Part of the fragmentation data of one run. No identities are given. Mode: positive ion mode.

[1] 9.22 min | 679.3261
173.1505: 2; 283.2648: 2; 337.1039: 42; 338.1093: 7; 365.1349: 100; 366.1385: 28; 367.1386: 5; 663.4568: 3; 676.5955: 3

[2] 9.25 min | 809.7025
115.1109: 54; 117.0881: 40; 173.1532: 100; 174.1506: 26; 175.1343: 19; 184.0779: 20; 193.0346: 19; 233.1742: 54; 234.1868: 33; 283.2643: 30; 284.2678: 33; 289.2449: 40; 365.1350: 23; 387.2676: 25; 429.2821: 21; 482.4298: 21; 669.4766: 35; 807.5619: 32

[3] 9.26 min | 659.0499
115.1118: 33; 117.0916: 39; 173.1518: 99; 174.1557: 28; 231.1966: 31; 233.1745: 35; 243.1749: 25; 269.2472: 24; 269.7179: 41; 289.2380: 26; 298.7385: 27; 307.7419: 16; 463.3601: 17; 655.5005: 17; 655.9945: 100; 656.4970: 90; 656.9978: 49; 657.4942: 28

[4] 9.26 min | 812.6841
115.1107: 7; 173.1538: 19; 231.1935: 9; 233.1726: 10; 283.2629: 5; 337.0992: 6; 365.1361: 5; 366.1297: 6; 371.2298: 5; 429.2808: 5; 669.4680: 5; 801.5980: 5; 809.6129: 100; 810.1154: 85; 810.6183: 52; 810.7082: 7; 810.9537: 6; 811.1152: 23

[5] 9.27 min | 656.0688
115.1112: 44; 117.0905: 21; 173.1529: 100; 231.1939: 46; 233.1738: 27; 269.7167: 37; 270.2185: 15; 272.1942: 18; 289.2350: 13; 298.7376: 27; 299.2419: 14; 327.7582: 26; 328.2632: 17; 337.1024: 16; 338.1074: 24; 347.2795: 12; 356.7827: 11; 405.3198: 16

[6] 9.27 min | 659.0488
115.1114: 44; 117.0918: 20; 173.1520: 100; 175.1318: 13; 231.1948: 35; 233.1744: 21; 243.1771: 28; 269.7169: 28; 272.1961: 18; 289.2355: 14; 298.7388: 19; 301.2178: 19; 330.2371: 21; 347.2810: 17; 655.9944: 70; 656.4951: 82; 657.0018: 47; 657.4981: 15

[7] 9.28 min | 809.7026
115.1123: 50; 116.1149: 20; 117.0892: 40; 173.1518: 100; 175.1333: 24; 176.1415: 27; 191.0257: 18; 191.1328: 20; 215.1609: 31; 231.1923: 54; 233.1722: 24; 234.1825: 28; 283.2617: 35; 311.2181: 24; 365.1513: 22; 366.1602: 18; 669.4787: 18; 801.1026: 19

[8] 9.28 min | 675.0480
115.1123: 6; 117.0903: 6; 173.1505: 9; 283.2581: 8; 337.1028: 48; 338.1069: 5; 365.1340: 100; 366.1376: 9; 443.2740: 4; 590.5027: 4; 655.9877: 4; 666.4550: 8; 666.9707: 4; 670.4927: 5; 670.9731: 13; 671.4668: 10; 671.9639: 9; 672.5898: 4

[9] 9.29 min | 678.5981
115.1107: 3; 117.0887: 3; 173.1519: 6; 233.1751: 2; 283.2619: 3; 337.1031: 48; 338.1059: 8; 365.1346: 100; 366.1385: 21; 367.1406: 4; 666.4526: 2; 670.0153: 3; 670.5150: 2; 674.9772: 9; 675.4760: 12; 675.9711: 10; 676.4781: 4; 676.9794: 2

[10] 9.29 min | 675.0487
115.1086: 3; 117.0888: 6; 163.0706: 3; 173.1511: 9; 233.1772: 5; 283.2621: 3; 337.1037: 41; 338.1066: 6; 365.1352: 100; 366.1371: 6; 640.4505: 3; 666.4639: 8; 667.4634: 4; 667.9604: 3; 670.5183: 4; 670.9633: 9; 671.4708: 24; 671.9681: 6

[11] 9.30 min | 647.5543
115.1113: 11; 116.1147: 4; 117.0915: 12; 173.1533: 31; 174.1580: 5; 231.1936: 17; 232.1944: 8; 233.1728: 13; 289.2355: 6; 291.2159: 7; 337.1041: 100; 338.1048: 11; 349.2596: 6; 407.3004: 5; 465.3432: 5; 523.3870: 7; 581.4179: 4; 645.7849: 4

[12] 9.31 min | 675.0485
115.1110: 12; 173.1532: 12; 231.1956: 5; 233.1775: 5; 283.2614: 5; 309.1985: 5; 337.1042: 49; 338.1095: 5; 365.1360: 100; 655.9820: 5; 666.4538: 11; 666.9669: 10; 670.9704: 20; 671.0728: 5; 671.4707: 31; 671.9785: 15; 672.4803: 11; 673.0287: 5

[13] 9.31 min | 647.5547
115.1102: 20; 117.0902: 18; 173.1532: 59; 174.1567: 7; 175.1317: 16; 231.1938: 16; 232.1938: 7; 233.1748: 15; 289.2350: 12; 291.2144: 16; 337.1040: 100; 338.1075: 12; 349.2584: 15; 407.2979: 8; 465.3440: 7; 639.4626: 6; 644.5745: 6; 645.7913: 8

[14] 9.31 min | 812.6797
115.1125: 9; 117.0918: 9; 173.1519: 24; 174.1552: 4; 175.1341: 7; 231.1941: 9; 337.1090: 5; 499.3274: 5; 669.4641: 8; 669.9709: 4; 670.4725: 9; 677.4645: 5; 802.1082: 5; 809.6146: 66; 810.1140: 100; 810.4968: 5; 810.6222: 58; 811.1176: 21

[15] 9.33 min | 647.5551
115.1118: 18; 117.0896: 14; 173.1531: 57; 174.1540: 5; 175.1329: 18; 231.1594: 5; 231.1948: 23; 233.1729: 18; 261.2037: 6; 289.2343: 13; 291.2157: 9; 337.1039: 100; 338.1082: 8; 349.2574: 18; 407.2991: 13; 465.3420: 10; 523.3740: 8; 599.4280: 6

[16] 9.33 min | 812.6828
115.1105: 7; 117.0901: 5; 173.1534: 14; 175.1320: 6; 214.1505: 5; 231.1929: 9; 232.1986: 5; 298.7545: 4; 349.2682: 4; 365.1238: 4; 387.2733: 5; 669.4600: 7; 669.9709: 6; 670.4733: 4; 809.6144: 84; 810.1149: 100; 810.6182: 70; 811.1189: 15

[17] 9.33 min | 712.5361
219.2085: 7; 281.2484: 9; 282.2533: 7; 337.1026: 9; 365.1321: 6; 365.6504: 9; 367.1396: 15; 377.1987: 6; 395.8897: 6; 471.8419: 6; 646.5330: 6; 669.4671: 100; 669.9637: 62; 670.4645: 28; 670.9719: 25; 693.6504: 7; 709.5661: 15; 710.6782: 8

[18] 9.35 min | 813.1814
115.1107: 21; 117.0903: 11; 173.1530: 23; 231.1944: 6; 233.1748: 8; 365.1417: 4; 405.3181: 5; 669.9562: 4; 677.4474: 4; 717.5116: 5; 802.5925: 4; 809.5197: 4; 809.6138: 65; 809.9103: 4; 810.1151: 100; 810.6162: 84; 811.1188: 24; 811.6303: 10

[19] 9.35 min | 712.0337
281.2474: 11; 290.1576: 12; 337.1270: 11; 365.1334: 38; 366.1380: 38; 367.1413: 13; 368.1518: 16; 411.3794: 11; 465.3477: 11; 659.7477: 11; 661.5209: 11; 669.4644: 95; 669.9655: 100; 670.4650: 25; 670.9599: 11; 677.4548: 25; 686.4329: 12; 708.2856: 10

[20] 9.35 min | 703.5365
175.1365: 4; 186.9728: 3; 309.2771: 6; 311.2932: 4; 365.1355: 100; 366.1385: 14; 643.4274: 4; 656.5032: 4; 658.9819: 3; 669.4636: 54; 669.9668: 42; 670.4705: 16; 670.9633: 4; 695.5253: 3; 700.5284: 4; 701.5361: 5; 701.8622: 4; 703.5264: 4

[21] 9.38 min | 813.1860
115.1102: 16; 117.0919: 9; 173.1526: 27; 175.1311: 9; 185.1290: 5; 231.1956: 14; 233.1711: 6; 269.7233: 6; 289.2379: 6; 327.7596: 6; 371.2444: 7; 429.2830: 5; 809.6131: 80; 810.1170: 100; 810.6190: 87; 810.7216: 6; 811.1181: 38; 811.6198: 13

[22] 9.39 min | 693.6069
173.1521: 100; 174.1541: 37; 185.1236: 35; 229.1530: 38; 233.1769: 35; 255.2311: 49; 279.1527: 34; 327.7606: 34; 351.1262: 48; 351.2200: 32; 353.0792: 49; 354.0578: 32; 381.1089: 65; 485.8471: 34; 666.4657: 35; 685.0298: 44; 691.4301: 77; 691.5942: 55

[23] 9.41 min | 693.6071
115.1114: 80; 117.0903: 43; 173.1538: 100; 231.1933: 42; 232.2022: 43; 233.1760: 52; 269.7197: 44; 322.9011: 30; 337.1007: 37; 381.1110: 71; 635.9895: 31; 656.5013: 38; 658.9820: 47; 685.0053: 66; 685.5225: 44; 690.5048: 33; 691.6163: 31; 691.9045: 30

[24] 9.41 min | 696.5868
115.1115: 8; 117.0929: 9; 173.1570: 13; 206.1473: 4; 213.1423: 4; 231.1984: 12; 233.1765: 6; 311.2190: 8; 365.1350: 6; 381.1090: 5; 655.9997: 7; 669.4611: 7; 685.5203: 7; 686.0245: 6; 693.5309: 100; 694.0336: 83; 694.5347: 39; 695.0231: 12

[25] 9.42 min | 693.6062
101.0978: 20; 115.1126: 35; 117.0915: 67; 157.1231: 29; 173.1521: 100; 174.1533: 27; 175.1256: 20; 231.1939: 67; 241.1996: 22; 311.2155: 25; 356.7748: 23; 381.1092: 27; 685.0132: 76; 685.5191: 30; 686.0165: 39; 686.5130: 34; 687.5105: 28; 690.5357: 32

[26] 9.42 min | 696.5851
115.1111: 8; 116.1114: 4; 117.0897: 13; 173.1527: 15; 175.1335: 4; 231.1987: 5; 233.1749: 5; 269.7169: 4; 353.0800: 4; 659.4808: 5; 685.0186: 11; 685.5200: 9; 686.0291: 6; 687.9913: 6; 693.5306: 83; 694.0325: 100; 694.5341: 52; 695.0383: 24

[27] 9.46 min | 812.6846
115.0770: 4; 115.1107: 16; 116.1158: 3; 117.0899: 9; 173.1532: 20; 174.1566: 4; 175.1332: 4; 231.1935: 9; 233.1761: 6; 365.1369: 4; 369.2639: 3; 371.2385: 3; 445.3058: 4; 801.5992: 4; 809.6136: 81; 810.1172: 100; 810.6187: 56; 811.1216: 13

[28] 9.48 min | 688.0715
115.1110: 51; 117.0906: 25; 173.1539: 84; 175.1324: 28; 214.1561: 12; 231.1952: 20; 233.1744: 35; 269.7161: 31; 270.2210: 12; 272.1988: 14; 291.2104: 12; 298.7401: 39; 301.2209: 15; 385.8072: 12; 685.0162: 100; 685.5182: 59; 686.0211: 56; 686.5172: 36

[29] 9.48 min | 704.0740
115.1116: 3; 117.0899: 2; 173.1539: 2; 283.2628: 3; 309.2780: 4; 311.2845: 2; 365.1350: 100; 366.1396: 15; 699.9933: 3; 700.4932: 8; 701.5217: 3; 702.5214: 5

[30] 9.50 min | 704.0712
99.0786: 3; 115.1132: 4; 163.0713: 2; 173.1535: 7; 233.1767: 2; 283.2614: 6; 365.1350: 100; 366.1373: 19; 367.1515: 2; 387.2619: 3; 577.3622: 2; 695.9727: 3; 699.9860: 13; 700.4901: 9; 700.9918: 10; 701.2062: 2; 702.1862: 3; 702.5165: 4

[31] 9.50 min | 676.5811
115.1108: 5; 173.1538: 10; 175.1323: 3; 231.1927: 6; 233.1740: 4; 289.2343: 2; 291.2144: 3; 337.1037: 42; 338.1068: 9; 349.2679: 2; 365.1349: 100; 366.1377: 18

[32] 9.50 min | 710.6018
115.1132: 7; 173.1512: 7; 233.1732: 3; 283.2628: 3; 337.0902: 4; 365.1351: 100; 366.1382: 46; 367.1429: 7; 699.0306: 6; 706.4818: 5; 706.9695: 8; 707.4871: 6; 707.5441: 50; 707.9711: 7; 708.0495: 59; 708.3113: 3; 708.5503: 20; 709.0518: 14

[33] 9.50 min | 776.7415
117.0932: 11; 157.1204: 16; 262.1877: 10; 283.2627: 100; 284.2604: 18; 293.1860: 10; 321.2166: 10; 325.8800: 10; 330.2336: 11; 479.3035: 11; 550.8839: 11; 696.0082: 24; 696.4968: 13; 698.4843: 32; 698.9874: 18; 734.9667: 10; 773.5618: 15; 774.5521: 15

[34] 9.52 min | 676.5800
173.1529: 6; 175.1301: 5; 231.1955: 4; 233.1761: 4; 243.1056: 3; 289.2327: 3; 337.1042: 45; 338.1075: 7; 347.2772: 2; 349.2570: 2; 365.1354: 100; 366.1386: 19; 407.2972: 3

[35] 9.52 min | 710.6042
115.1111: 7; 117.0890: 4; 173.1506: 7; 365.1357: 100; 366.1376: 34; 367.1406: 7; 685.0298: 5; 699.0181: 4; 699.5412: 4; 706.4840: 5; 706.9730: 14; 707.4707: 17; 707.5477: 56; 707.6205: 4; 707.9789: 6; 708.0469: 72; 708.5461: 32; 709.0424: 20

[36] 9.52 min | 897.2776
97.1056: 53; 115.1116: 74; 117.0909: 45; 137.1004: 43; 173.1532: 100; 231.1932: 53; 291.2132: 53; 311.2856: 43; 408.2963: 47; 422.3106: 43; 445.3118: 47; 582.8570: 42; 698.4666: 59; 698.5024: 96; 698.9902: 43; 887.9917: 43; 894.7440: 92; 895.2008: 49

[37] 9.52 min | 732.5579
173.1609: 10; 211.0893: 9; 233.1734: 9; 309.2783: 14; 430.6577: 10; 645.0616: 8; 698.4816: 100; 698.9857: 78; 699.4865: 34; 699.9907: 26; 700.4919: 12; 709.9797: 9; 710.7322: 10; 717.0696: 10; 729.4504: 13; 729.5455: 8; 730.5352: 17; 730.6575: 15

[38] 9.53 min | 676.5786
115.0764: 3; 115.1122: 8; 117.0901: 5; 173.1529: 14; 174.1577: 3; 175.1314: 2; 231.1963: 11; 233.1744: 6; 283.2684: 3; 289.2396: 3; 290.2381: 4; 291.2162: 2; 337.1048: 68; 338.1075: 9; 349.2607: 3; 365.1366: 100; 366.1382: 19; 407.3050: 3

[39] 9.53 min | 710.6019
117.0913: 3; 173.1498: 6; 175.1316: 5; 365.1360: 100; 366.1404: 35; 367.1416: 10; 429.2899: 5; 685.0243: 5; 686.0096: 3; 699.5424: 5; 706.4613: 10; 706.9756: 17; 707.4785: 20; 707.5463: 89; 707.9848: 11; 708.0491: 60; 708.5508: 47; 709.0526: 27

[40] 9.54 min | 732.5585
139.1498: 5; 173.1560: 5; 312.2340: 5; 334.8645: 5; 337.1062: 9; 447.2784: 5; 478.3130: 5; 697.4761: 6; 698.4852: 100; 698.9893: 42; 699.4955: 19; 699.9937: 12; 712.9632: 6; 713.4890: 9; 729.4595: 5; 729.5272: 5; 730.5483: 8; 730.8942: 12

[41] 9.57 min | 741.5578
269.7138: 9; 309.2809: 13; 319.8900: 11; 434.8153: 9; 604.4481: 9; 698.4897: 100; 698.9897: 76; 699.1577: 10; 699.4915: 40; 699.9955: 16; 706.4891: 12; 708.4778: 12; 719.3679: 10; 733.5522: 11; 734.2222: 15; 739.5615: 13; 739.7470: 10; 739.8980: 12

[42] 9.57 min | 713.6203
115.0737: 8; 115.1091: 12; 173.1551: 12; 285.2308: 9; 367.1417: 10; 371.2346: 8; 685.0258: 33; 685.5311: 12; 687.5172: 9; 687.9771: 8; 709.5836: 12; 709.9126: 10; 710.0215: 67; 710.5253: 100; 710.6117: 9; 711.0330: 82; 711.5341: 29; 711.9957: 10

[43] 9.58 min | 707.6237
115.1121: 5; 117.0915: 6; 173.1551: 3; 174.1545: 2; 233.1750: 2; 365.1367: 100; 366.1400: 28; 367.1429: 4; 695.4810: 2; 699.5397: 3; 700.0342: 2; 703.9942: 20; 704.4998: 26; 704.9961: 24; 705.4976: 12; 705.9960: 3

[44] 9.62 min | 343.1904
105.0326: 28; 106.0394: 7; 107.9672: 10; 163.0744: 100; 164.0735: 5; 177.1234: 7; 207.1476: 7; 260.9371: 7; 261.1491: 6; 271.1616: 6; 275.1935: 7; 300.2185: 6; 307.1915: 7; 341.2657: 9

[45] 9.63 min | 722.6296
117.0880: 82; 173.1479: 57; 175.1295: 92; 185.1314: 43; 214.1536: 50; 231.1933: 52; 261.1042: 58; 283.2607: 100; 381.1118: 73; 382.1062: 57; 442.8817: 50; 539.4694: 53; 685.4365: 43; 714.0414: 60; 719.4949: 50; 720.2585: 67; 720.5291: 68; 720.6448: 60

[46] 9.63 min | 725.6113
115.1101: 23; 117.0911: 14; 173.1537: 26; 233.1658: 14; 307.7493: 11; 337.1009: 35; 381.1077: 22; 698.9915: 13; 709.5613: 13; 714.5430: 24; 715.0639: 14; 722.0134: 16; 722.4692: 12; 722.5506: 89; 723.0513: 100; 723.3268: 15; 723.5507: 47; 724.0576: 25

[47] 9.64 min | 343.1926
104.9089: 6; 105.0337: 36; 106.0369: 6; 109.0586: 6; 163.0747: 100; 164.0776: 10; 254.0428: 5; 267.1559: 7; 275.1637: 5; 286.1849: 6; 309.2157: 6; 327.1986: 6; 341.1763: 5; 341.2718: 4

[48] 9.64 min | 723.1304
115.1123: 82; 117.0906: 44; 118.0905: 44; 119.0835: 74; 173.1524: 94; 174.1624: 42; 175.1338: 41; 231.1950: 49; 233.1734: 42; 283.2614: 81; 337.0965: 51; 365.1352: 62; 369.2578: 48; 381.1104: 83; 714.0358: 72; 720.2104: 80; 720.6235: 33; 721.3187: 100

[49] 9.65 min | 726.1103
115.1100: 8; 117.0906: 17; 119.0867: 8; 174.1579: 7; 175.1295: 7; 231.1938: 10; 337.1018: 9; 381.1098: 15; 383.1102: 7; 503.3531: 8; 659.4576: 8; 714.0248: 10; 716.5143: 11; 722.5530: 73; 723.0524: 100; 723.5530: 71; 724.0534: 16; 724.5621: 15

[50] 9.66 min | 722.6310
115.1107: 38; 117.0924: 82; 173.1522: 100; 175.1316: 36; 176.1350: 26; 231.1954: 26; 233.1772: 42; 283.2662: 25; 381.1071: 56; 429.2793: 39; 659.4536: 25; 714.0431: 59; 714.5380: 38; 715.0468: 32; 720.5344: 56; 720.5801: 24; 720.6288: 46; 722.6362: 40

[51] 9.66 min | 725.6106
115.1113: 9; 117.0901: 6; 173.1535: 13; 175.1338: 8; 231.1960: 5; 309.2776: 4; 445.3104: 5; 714.0273: 9; 714.5323: 8; 715.0342: 5; 715.5367: 4; 716.5132: 6; 717.0085: 4; 722.5521: 100; 723.0549: 99; 723.2850: 4; 723.5556: 47; 724.0557: 27

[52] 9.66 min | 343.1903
105.0317: 39; 106.0358: 12; 107.9668: 5; 127.8814: 4; 163.0746: 100; 164.0770: 8; 165.0891: 5; 179.1053: 5; 192.9433: 5; 240.2293: 4; 253.1879: 5; 253.9160: 5; 303.1935: 4; 309.2113: 4; 327.1918: 4; 327.2309: 6; 341.2566: 10

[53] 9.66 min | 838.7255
115.0818: 51; 115.1083: 72; 117.0925: 100; 127.1539: 47; 173.1476: 47; 197.1248: 49; 227.2000: 53; 235.1626: 49; 250.8995: 51; 301.0594: 49; 323.2867: 55; 330.7325: 55; 362.8272: 51; 387.2737: 53; 519.3192: 47; 619.4268: 51; 835.6899: 55; 835.7804: 51

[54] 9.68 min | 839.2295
115.0726: 16; 115.1120: 29; 117.0900: 26; 156.1326: 18; 173.1532: 100; 175.1340: 28; 176.1355: 16; 207.1446: 17; 233.1750: 14; 269.2420: 21; 350.2518: 15; 365.1536: 19; 380.2359: 15; 417.1821: 17; 495.3005: 16; 834.6976: 17; 835.6987: 18; 837.0197: 20

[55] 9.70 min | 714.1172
115.1104: 54; 117.0896: 46; 173.1519: 100; 175.1338: 19; 191.1855: 17; 202.1927: 16; 231.1942: 52; 269.7207: 40; 298.7391: 36; 337.2729: 16; 357.2892: 21; 415.3147: 17; 453.3484: 20; 710.5327: 27; 711.0211: 18; 711.5444: 19; 711.5837: 23; 712.5220: 29

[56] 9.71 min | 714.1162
115.1112: 23; 117.0904: 57; 173.1536: 100; 175.1336: 18; 231.1959: 35; 233.1747: 15; 243.1759: 17; 269.7191: 38; 289.2350: 39; 298.7391: 42; 299.2392: 21; 301.2202: 24; 307.7458: 16; 327.7616: 38; 328.2593: 17; 347.2745: 24; 365.7827: 18; 385.8024: 17

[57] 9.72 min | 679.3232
283.2655: 3; 337.1042: 36; 338.1068: 10; 365.1346: 100; 366.1392: 18; 367.1450: 3; 663.4589: 2; 677.5834: 2

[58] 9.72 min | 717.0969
115.1130: 17; 117.0905: 27; 173.1529: 54; 231.1942: 25; 233.1742: 25; 269.7172: 16; 272.1921: 13; 289.2351: 16; 298.7365: 13; 301.2152: 13; 327.7593: 21; 330.7409: 13; 356.7840: 26; 414.8217: 12; 714.0419: 100; 714.5402: 73; 715.0425: 44; 715.5386: 15

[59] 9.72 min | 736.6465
115.1091: 19; 117.0907: 46; 173.1544: 20; 174.1591: 17; 271.1845: 22; 337.0960: 28; 365.1396: 16; 435.2953: 17; 686.5231: 18; 714.9417: 17; 728.1326: 19; 728.5496: 22; 733.0120: 100; 733.5140: 81; 734.0162: 38; 734.5272: 29; 734.6501: 20; 735.0322: 35

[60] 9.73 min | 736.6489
115.1095: 29; 118.0917: 14; 173.1535: 33; 174.0805: 18; 309.2057: 16; 337.1029: 21; 337.8870: 16; 365.1439: 14; 462.2781: 15; 541.4434: 17; 698.4733: 17; 729.0477: 19; 732.5533: 15; 733.0117: 72; 733.5200: 100; 734.0219: 82; 734.5158: 38; 735.0200: 35

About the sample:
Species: Homo sapiens
MS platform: maXis
Material: skin swab
Data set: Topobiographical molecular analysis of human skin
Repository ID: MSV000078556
